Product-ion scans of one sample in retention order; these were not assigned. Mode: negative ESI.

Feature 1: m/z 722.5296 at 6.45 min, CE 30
397.136;100|398.139;85|278.221;53|277.217;45|415.146;43|416.150;35|235.083;15|161.045;9|179.056;8|125.024;7|143.034;6|101.024;6|236.087;6|305.089;5|119.035;4|113.024;4|287.077;4|253.093;3|676.361;3

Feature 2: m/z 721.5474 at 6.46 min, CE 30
397.136;100|277.218;55|415.146;42|235.083;14|125.024;5|179.056;5|119.034;4|101.024;4|143.035;4|305.089;4|287.077;4|253.093;4|161.045;4|113.024;3|397.255;3

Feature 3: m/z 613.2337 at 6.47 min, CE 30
116.928;100|100.933;94|435.182;74|226.965;64|387.165;42|167.951;40|613.238;32|298.981;31|277.219;29|194.942;28|156.959;27|180.960;21|224.952;20

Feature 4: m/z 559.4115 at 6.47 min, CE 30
277.217;100|253.093;10

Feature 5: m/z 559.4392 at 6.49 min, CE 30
277.218;100|253.093;11

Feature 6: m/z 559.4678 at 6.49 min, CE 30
277.217;100|253.093;11

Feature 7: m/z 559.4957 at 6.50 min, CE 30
277.218;100|253.093;10

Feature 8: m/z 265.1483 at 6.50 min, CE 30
265.145;100

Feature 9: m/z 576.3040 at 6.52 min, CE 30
379.282;100|225.006;69|164.985;46|128.089;44

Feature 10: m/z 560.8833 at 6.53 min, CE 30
277.218;100|279.224;94|278.221;93|255.097;14|253.093;13|254.096;11|161.045;4|278.317;3|278.330;3

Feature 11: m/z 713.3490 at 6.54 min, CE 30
397.136;100|713.345;33

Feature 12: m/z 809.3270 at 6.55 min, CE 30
130.944;100|100.933;61

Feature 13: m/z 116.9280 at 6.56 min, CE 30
100.925;100

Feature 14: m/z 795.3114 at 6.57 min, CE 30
116.928;100|117.178;6

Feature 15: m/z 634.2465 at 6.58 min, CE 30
116.928;100

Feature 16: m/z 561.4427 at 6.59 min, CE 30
279.224;100|277.217;94|278.221;85|253.093;12|255.098;9|254.095;8|279.325;4

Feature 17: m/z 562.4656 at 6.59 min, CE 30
277.217;100|278.222;7|502.295;4|277.318;4|279.225;4|242.081;3

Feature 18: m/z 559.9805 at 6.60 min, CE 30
278.221;100|277.217;55|253.093;12|254.097;6|278.319;3

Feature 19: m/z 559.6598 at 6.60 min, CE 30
277.217;100|253.093;11

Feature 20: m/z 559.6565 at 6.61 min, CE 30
277.217;100|253.093;10

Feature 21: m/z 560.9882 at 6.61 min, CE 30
278.221;100|277.217;82|279.224;76|253.094;11|255.097;8|254.097;8

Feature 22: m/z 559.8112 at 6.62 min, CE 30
277.218;100|278.221;90|253.093;12|277.319;6|254.096;6

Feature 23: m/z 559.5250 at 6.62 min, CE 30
277.217;100|253.093;10

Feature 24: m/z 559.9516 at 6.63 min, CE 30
278.221;100|277.218;56|253.093;11|254.096;6|277.322;3

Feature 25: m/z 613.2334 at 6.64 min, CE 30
116.928;100|435.187;80|100.933;79|387.162;30|277.218;29|298.987;27|361.149;26|577.212;24|268.975;23|504.182;22|226.966;22|224.949;21|316.999;19|156.959;18|208.954;16|242.963;15|613.232;14|429.178;14|180.963;14|225.954;14|415.158;12|210.971;12|595.235;11|154.944;11|335.008;11|280.974;10|196.953;10|184.954;9

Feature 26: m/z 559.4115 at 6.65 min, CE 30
277.218;100|253.093;10

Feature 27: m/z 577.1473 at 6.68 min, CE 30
225.007;100|164.986;23|299.044;22|577.141;16|152.986;12|277.217;12|206.997;10|243.018;10|125.024;7|148.991;7|182.996;6|122.975;5|134.975;4

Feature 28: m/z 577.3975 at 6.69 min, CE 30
225.007;100|164.986;27|299.044;22|277.217;14|152.986;13|206.997;11|243.018;10|148.991;8|125.024;7|182.997;6|122.975;4|134.975;3|577.399;3

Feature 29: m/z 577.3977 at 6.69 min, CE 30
225.007;100|164.986;27|299.044;23|277.217;13|152.986;13|206.997;12|243.018;10|148.991;8|125.024;7|182.997;5|134.975;5|122.975;4|577.399;4

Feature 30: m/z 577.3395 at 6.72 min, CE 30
225.007;100|164.986;27|299.044;21|277.217;13|152.986;12|243.018;10|206.997;10|148.991;8|125.024;7|122.975;5|182.997;5|134.975;4

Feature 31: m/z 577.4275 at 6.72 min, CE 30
225.007;100|164.986;25|299.044;21|152.986;13|277.218;12|206.997;11|243.018;10|148.991;7|125.024;7|577.427;5|182.997;5|122.975;4|134.975;4

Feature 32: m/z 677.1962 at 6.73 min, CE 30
116.928;100|677.194;92|225.007;85|156.960;82|435.187;57|277.217;53|288.912;45|577.212;45|152.985;41|641.180;40|290.929;38|248.917;37|559.262;35|559.203;35|451.178;34|164.987;32|280.975;31|577.268;31|141.019;31|220.922;31|222.991;27|279.239;27|164.895;27|575.254;26|100.934;21|168.958;21|397.136;20|232.924;18

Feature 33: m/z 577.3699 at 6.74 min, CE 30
225.007;100|164.986;26|299.045;21|152.986;13|277.217;12|206.997;11|243.018;11|577.370;9|148.991;8|125.024;7|182.997;6|122.975;4|134.975;4

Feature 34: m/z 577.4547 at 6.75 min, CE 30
225.007;100|164.986;28|299.044;23|152.986;13|277.218;13|243.018;11|206.997;11|148.991;9|125.024;8|577.455;6|182.997;5|122.975;5|134.975;4

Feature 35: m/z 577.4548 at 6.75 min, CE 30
225.007;100|164.986;27|299.044;22|152.986;14|277.217;13|206.997;12|243.018;11|148.991;8|125.024;8|577.454;6|182.997;5|134.975;5|122.975;5

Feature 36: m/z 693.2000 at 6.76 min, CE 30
693.200;100|657.180;58|324.942;46|514.145;46|497.142;39|262.943;37|523.156;37|224.951;15|577.268;15|205.907;15|236.929;12|320.948;12|496.134;11|206.918;11|259.022;11|382.981;11|290.938;10|425.121;9|495.121;8|242.959;7

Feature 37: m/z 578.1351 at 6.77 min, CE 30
225.008;100|226.011;32|164.986;25|299.045;18|152.986;13|206.997;12|278.221;11|300.047;11|243.018;10|148.991;9|125.024;7|182.997;7|277.218;6|165.989;6|122.976;4|134.976;4

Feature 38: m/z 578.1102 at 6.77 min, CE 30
225.008;100|226.011;30|164.986;26|299.045;19|152.986;14|278.221;12|300.047;11|206.997;11|243.018;11|148.991;9|125.024;8|182.997;6|277.217;6|165.990;5|134.975;5

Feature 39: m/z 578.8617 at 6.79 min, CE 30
227.005;100|225.008;60|226.011;27|301.042;27|166.982;23|164.986;19|277.217;15|245.015;12|125.024;11|299.044;10|208.993;10|300.050;9|243.018;9|154.981;7|150.988;7|279.223;7

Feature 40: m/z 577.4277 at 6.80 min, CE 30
225.007;100|164.986;25|299.044;22|152.986;13|277.218;12|206.997;11|243.018;10|148.991;8|125.024;7|182.996;6|577.427;5|122.975;5|134.976;4

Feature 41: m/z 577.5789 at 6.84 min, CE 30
225.007;100|164.986;29|299.045;26|152.986;13|277.217;12|206.997;12|148.991;11|125.024;8|243.018;6|134.975;5|225.098;5|122.975;5|182.997;5

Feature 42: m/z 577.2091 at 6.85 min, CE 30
225.007;100|164.986;29|299.044;24|277.217;11|152.986;11|206.997;10|148.991;8|125.024;7|243.018;5|134.976;4|122.975;4

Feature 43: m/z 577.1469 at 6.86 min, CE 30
225.008;100|164.986;29|299.044;25|577.153;16|152.986;13|277.218;11|206.997;10|148.991;8|125.024;7|243.018;5|134.975;4|122.975;3

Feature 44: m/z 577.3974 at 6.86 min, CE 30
225.008;100|164.986;28|299.044;26|277.217;12|152.986;12|206.997;10|148.991;9|125.024;8|577.399;5|134.975;4|122.975;3|243.018;3

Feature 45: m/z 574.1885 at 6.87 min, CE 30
279.233;100|483.150;99|466.145;99|178.884;77|465.143;67|206.916;63|205.932;54|171.006;46|236.928;40|163.898;37|179.893;36|175.920;33|538.166;30|205.908;24|116.928;23|384.163;19

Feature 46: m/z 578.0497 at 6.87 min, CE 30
225.008;100|226.011;34|164.986;31|299.044;20|152.986;15|300.048;13|206.997;11|278.221;9|148.991;8|125.024;7|165.989;6|277.218;5

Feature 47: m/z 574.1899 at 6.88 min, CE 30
279.234;100|464.134;89|483.147;84|466.143;76|164.907;67|236.924;65|574.193;59|400.229;54|465.135;53|538.169;49|171.007;45|556.173;42|206.916;41|152.996;39|205.930;36|476.278;32|172.954;30|116.929;25|178.885;20|535.811;20|196.041;17

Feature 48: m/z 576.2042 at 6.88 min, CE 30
379.286;100|279.234;23|152.994;20|540.181;18|163.895;13|516.160;13|178.885;12|499.155;12|164.906;11|220.933;8|466.134;8|229.932;8|260.951;6|205.928;6|141.960;6|205.905;5

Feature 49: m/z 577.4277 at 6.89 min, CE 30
225.008;100|164.986;30|299.044;28|152.986;11|277.217;11|206.997;10|148.991;9|125.024;8|577.427;6|134.975;5|122.976;4

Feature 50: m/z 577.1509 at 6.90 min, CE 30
225.008;100|164.986;28|577.147;26|299.044;25|277.218;11|152.986;11|206.997;10|148.991;8|125.024;7|134.976;4

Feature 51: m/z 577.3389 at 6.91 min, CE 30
225.008;100|164.986;29|299.045;26|152.986;12|206.997;11|277.218;10|148.991;9|125.024;9|134.975;5|122.975;4

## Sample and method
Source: Ipomoea batatas
Acquired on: Shimadzu LCMS-9030
Strain: Blesbok
Extract: 80% methanol
Method: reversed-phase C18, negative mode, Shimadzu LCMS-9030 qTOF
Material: leaves
Sample: sample source: leaves Biological Replication; number: 1
Title: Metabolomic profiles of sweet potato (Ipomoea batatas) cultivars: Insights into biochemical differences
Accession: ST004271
